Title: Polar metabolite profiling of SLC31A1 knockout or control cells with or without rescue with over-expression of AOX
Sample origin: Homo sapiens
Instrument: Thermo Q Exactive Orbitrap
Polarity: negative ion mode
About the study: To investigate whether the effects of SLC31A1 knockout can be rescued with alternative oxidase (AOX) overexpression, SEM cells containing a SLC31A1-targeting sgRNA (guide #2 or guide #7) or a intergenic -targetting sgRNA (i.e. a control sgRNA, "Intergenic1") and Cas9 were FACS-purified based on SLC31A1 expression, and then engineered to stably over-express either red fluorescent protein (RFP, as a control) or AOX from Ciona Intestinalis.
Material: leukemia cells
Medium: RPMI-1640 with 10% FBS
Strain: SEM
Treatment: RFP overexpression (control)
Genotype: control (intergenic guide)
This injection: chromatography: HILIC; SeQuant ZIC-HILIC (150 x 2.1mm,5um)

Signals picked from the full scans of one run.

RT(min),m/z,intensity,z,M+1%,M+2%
8.66,278.999,1.5e5,-,-,-
8.66,116.035,1.5e5,-,-,-
8.66,251.078,1.3e5,-,-,-
8.66,362.042,1.3e5,-,-,-
8.66,130.999,1.2e5,-,-,-
8.66,479.086,1.2e5,-,-,-
8.66,395.064,1.1e5,-,-,-
8.66,381.050,1.1e5,-,-,-
8.66,236.050,1.0e5,-,-,-
8.66,465.068,1.0e5,-,-,-
8.66,477.069,1.0e5,-,-,-
8.66,445.043,9.1e4,-,-,-
8.66,431.065,8.5e4,-,-,-
8.66,445.100,8.3e4,-,-,-
8.66,150.002,8.2e4,-,-,-
8.66,609.117,7.8e4,-,-,-
8.66,312.037,7.8e4,-,-,-
8.68,319.049,6.6e5,1,11,-
8.68,390.037,1.3e5,-,-,-
8.68,413.095,1.1e5,-,-,-
8.68,437.081,1.0e5,-,-,-
8.68,513.090,8.8e4,-,-,-
8.69,340.061,5.3e5,-,-,-
8.69,363.057,4.5e5,-,-,-
8.69,389.035,1.7e5,-,-,-
8.69,232.984,1.4e5,-,-,-
8.69,321.015,1.2e5,-,-,-
8.69,382.064,1.1e5,-,-,-
8.69,274.056,1.0e5,-,-,-
8.69,316.036,9.3e4,-,-,-
8.69,418.069,9.2e4,-,-,-
8.69,280.984,8.2e4,-,-,-
8.71,348.063,9.6e5,-,-,-
8.71,432.129,5.1e5,1,15,-
8.71,429.049,1.6e5,-,-,-
8.71,448.079,1.0e5,-,-,-
8.71,102.020,4.4e5,-,-,-
8.71,449.075,4.0e5,1,14,-
8.71,391.053,2.0e5,-,-,-
8.71,372.032,1.4e5,-,-,-
8.71,365.074,1.2e5,-,-,-
8.73,557.143,1.0e5,1,21,-
8.74,112.988,1.4e6,-,-,-
8.74,86.001,1.0e6,-,-,-
8.74,347.044,6.3e5,-,-,-
8.74,157.014,5.1e5,-,-,-
8.74,421.062,4.4e5,-,-,-
8.74,608.161,4.0e5,-,-,-
8.74,619.100,3.3e5,1,18,-
8.74,322.050,3.2e5,-,-,-
8.74,321.082,3.1e5,1,8,-
8.74,523.074,2.8e5,-,-,-
8.74,609.166,2.6e5,-,-,-
8.74,411.079,2.6e5,-,-,-
8.74,408.060,2.4e5,-,-,-
8.74,393.068,2.2e5,-,-,-
8.74,331.049,2.1e5,-,-,-
8.74,507.078,1.9e5,-,-,-
8.74,361.022,1.8e5,-,-,-
8.74,365.019,1.7e5,-,-,-
8.76,175.001,1.5e6,-,-,-
8.76,456.087,3.5e5,-,-,-
8.76,302.035,3.2e5,-,-,-
8.76,271.004,2.9e5,-,-,-
8.76,229.036,2.7e5,-,-,-
8.79,126.003,8.2e5,-,-,-
8.79,73.029,7.6e5,-,-,-
8.79,229.977,7.0e5,-,-,-
8.79,259.046,3.7e5,-,-,-
8.79,223.046,3.6e5,-,-,-
8.79,333.069,2.6e5,-,-,-
8.81,182.010,8.1e5,-,-,-
8.81,218.031,7.7e5,-,-,-
8.81,189.004,7.1e5,-,-,-
8.81,489.069,6.8e5,-,-,-
8.81,301.043,4.3e5,-,-,-
8.81,228.994,4.0e5,-,-,-
8.81,349.043,3.9e5,-,-,-
8.81,309.083,3.0e5,-,-,-
8.83,322.022,6.4e5,-,-,-
8.83,365.037,6.1e5,-,-,-
8.83,389.013,5.9e5,-,-,-
8.83,350.050,4.5e5,-,-,-
8.83,351.093,4.1e5,-,-,-
8.83,342.077,3.6e5,-,-,-
8.83,376.041,2.9e5,-,-,-
8.85,351.022,2.0e5,-,-,-
8.86,176.020,1.7e6,-,-,-
8.86,375.003,1.0e6,1,8,2
8.86,237.062,4.6e5,-,-,-
8.86,467.106,4.6e5,-,-,-
8.86,451.073,4.0e5,-,-,-
8.86,395.085,3.5e5,-,-,-
8.88,351.103,1.5e5,-,-,-
8.88,157.014,1.1e6,-,-,-
8.88,174.733,8.3e5,-,-,-
8.88,128.007,6.5e5,-,-,-
8.88,471.071,5.2e5,1,12,5
8.88,234.992,2.9e5,-,-,-
8.90,693.124,1.1e5,1,25,-
